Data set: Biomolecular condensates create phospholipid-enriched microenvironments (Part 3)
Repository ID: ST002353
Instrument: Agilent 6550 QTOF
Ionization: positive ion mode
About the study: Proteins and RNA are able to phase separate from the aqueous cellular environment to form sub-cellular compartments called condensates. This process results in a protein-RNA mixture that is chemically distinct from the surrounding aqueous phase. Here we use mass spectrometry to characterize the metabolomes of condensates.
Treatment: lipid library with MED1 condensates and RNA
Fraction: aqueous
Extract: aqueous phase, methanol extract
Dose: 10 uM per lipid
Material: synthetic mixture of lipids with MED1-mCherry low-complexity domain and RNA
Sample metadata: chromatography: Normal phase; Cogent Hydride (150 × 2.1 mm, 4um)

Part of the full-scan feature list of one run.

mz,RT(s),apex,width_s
545.504,541,8.9e4,14
721.507,541,3.8e4,112
351.228,542,6.6e5,103
531.489,542,9.2e4,13
318.301,542,6.8e4,11
533.503,542,3.9e4,13
519.489,544,2.2e5,13
210.136,545,4.8e5,12
517.473,546,1.6e5,13
359.008,546,9.9e4,10
355.012,547,2.8e5,11
503.457,547,1.1e5,13
473.265,547,8.7e4,139
505.472,547,4.6e4,12
411.286,547,4.5e4,133
59.060,548,7.8e5,85
122.097,548,2.6e5,92
289.115,549,1.9e5,10
231.061,549,7.3e4,9
290.269,550,2.8e5,11
383.255,550,8.6e4,83
187.071,550,8.0e4,12
352.256,550,7.3e4,43
321.130,552,3.7e5,76
349.019,555,1.2e6,12
368.255,555,6.8e5,107
697.028,555,1.1e5,11
353.012,555,6.4e4,12
784.490,555,6.2e4,15
371.000,556,4.4e4,17
412.282,559,2.8e5,54
326.379,559,7.6e4,11
262.239,559,4.8e4,11
369.258,560,1.6e5,77
390.358,562,1.6e5,12
588.297,562,1.1e5,10
370.368,562,4.8e4,12
510.320,563,3.3e6,9
568.373,563,4.1e5,7
360.363,563,2.9e5,13
343.111,563,3.7e4,36
270.316,564,5.3e4,10
532.302,564,4.2e4,8
367.094,565,2.4e5,14
393.312,565,5.2e4,14
312.326,565,4.9e4,16
159.076,565,4.7e4,17
308.092,566,2.8e5,5
291.130,567,1.4e5,10
313.112,567,6.4e4,9
354.012,567,6.4e4,8
342.336,567,5.7e4,10
332.332,568,9.1e5,12
284.295,568,4.0e4,20
423.431,572,6.6e4,12
655.124,572,4.8e4,11
329.097,573,2.0e6,17
365.168,573,1.8e6,15
307.116,574,1.9e7,17
174.076,574,9.9e4,14
261.109,574,3.8e4,14
385.091,575,1.0e5,13
345.070,576,4.0e4,15
249.108,578,1.2e5,17
374.342,578,6.5e4,14
304.300,579,1.6e5,11
395.400,579,1.0e5,12
130.050,579,5.7e4,15
244.206,579,4.8e4,23
263.088,580,1.7e6,14
266.212,580,1.1e5,34
296.206,581,1.2e5,34
285.070,581,7.5e4,13
368.426,583,3.7e4,10
295.202,584,6.4e5,34
219.174,585,1.8e5,12
316.321,585,1.7e5,10
315.081,586,4.3e5,9
186.222,586,1.2e5,10
293.099,587,2.5e6,10
346.311,587,2.1e5,13
351.152,587,9.9e4,8
203.066,587,5.4e4,9
228.232,587,4.0e4,13
205.082,589,1.1e5,20
242.284,590,4.8e4,13
137.096,590,4.3e4,10
288.290,591,5.0e5,11
230.248,591,5.8e4,13
226.180,591,3.8e4,15
314.097,593,9.0e5,15
217.083,594,1.5e6,12
279.207,594,5.7e5,15
348.326,594,5.1e4,18
189.087,595,1.3e5,12
275.136,595,9.6e4,12
292.115,596,1.4e7,12
350.168,596,3.9e5,12
274.274,596,1.4e5,11
159.077,596,4.4e4,13
278.232,597,1.6e5,10
155.082,597,1.3e5,12
330.197,598,5.3e4,12
636.143,599,1.1e5,8
637.137,599,4.2e4,9
345.037,600,9.2e4,10
282.207,600,3.7e4,12
344.213,601,6.0e5,11
309.217,601,4.9e4,19
358.229,603,2.1e6,10
246.243,603,4.8e4,9
284.331,604,1.7e5,11
346.022,604,5.3e4,13
291.012,605,4.7e4,13
167.155,605,4.5e4,16
372.245,606,2.1e6,10
309.094,606,2.6e5,11
367.147,606,1.1e5,12
249.073,606,4.6e4,13
277.193,610,1.6e7,15
182.190,610,1.9e5,11
130.159,611,1.5e6,10
496.340,611,2.5e5,10
125.071,611,7.0e4,17
275.176,612,3.1e5,15
281.222,612,5.5e4,11
153.139,613,4.5e4,17
173.092,614,1.9e5,10
218.212,614,9.0e4,10
257.933,615,7.7e4,18
185.165,615,6.9e4,12
222.149,615,5.9e4,15
369.384,615,4.3e4,12
335.234,617,6.1e5,24
138.092,619,2.7e5,10
504.321,619,4.8e4,10
235.181,620,3.0e5,8
184.046,620,1.9e5,7
149.009,620,1.7e5,7
171.149,621,8.3e4,7
116.107,621,5.3e4,7
185.092,621,4.5e4,5
254.222,621,4.5e4,7
350.059,621,3.8e4,7
293.185,622,1.4e6,9
210.134,622,3.2e5,5
253.191,622,1.2e5,6
139.123,622,9.7e4,14
234.109,622,6.6e4,18
268.238,622,5.1e4,10
225.073,622,4.7e4,5
240.207,622,4.1e4,6
239.176,623,2.4e5,6
124.087,623,1.8e5,5
391.085,623,1.6e5,7
226.192,623,1.2e5,7
125.107,623,1.1e5,13
338.292,623,1.0e5,11
210.186,623,6.0e4,11
196.135,623,4.7e4,7
299.106,623,4.6e4,9
187.108,623,4.3e4,4
122.082,624,5.7e5,11
607.159,624,4.3e5,8
102.127,624,1.5e5,5
143.118,624,1.3e5,6
111.092,624,9.3e4,7
180.138,624,5.1e4,6
212.176,624,4.2e4,8
157.133,624,4.1e4,7
97.076,624,3.6e4,5
122.097,625,3.1e6,6
192.160,625,2.8e5,6
115.123,625,1.0e5,7
258.116,626,8.3e4,8
208.046,626,4.3e4,14
307.125,627,3.6e6,7
220.046,627,8.8e4,7
198.160,627,6.4e4,11
179.020,627,5.4e4,8
249.073,627,4.6e4,6
315.081,629,2.3e6,10
351.152,629,1.4e6,17
629.152,629,1.5e5,8
118.086,633,2.6e5,24
367.094,633,1.3e5,11
337.899,633,4.1e4,5
176.140,633,3.7e4,15
645.118,635,4.3e4,5
937.207,635,4.3e4,5
150.113,636,3.8e4,6
331.046,637,1.6e6,8
623.137,638,1.1e6,10
953.174,638,1.7e5,8
661.083,638,1.7e5,8
1283.209,638,4.5e4,5
166.027,639,5.0e4,6
915.227,640,2.6e5,13
293.101,654,2.5e7,99
160.061,654,5.4e5,23
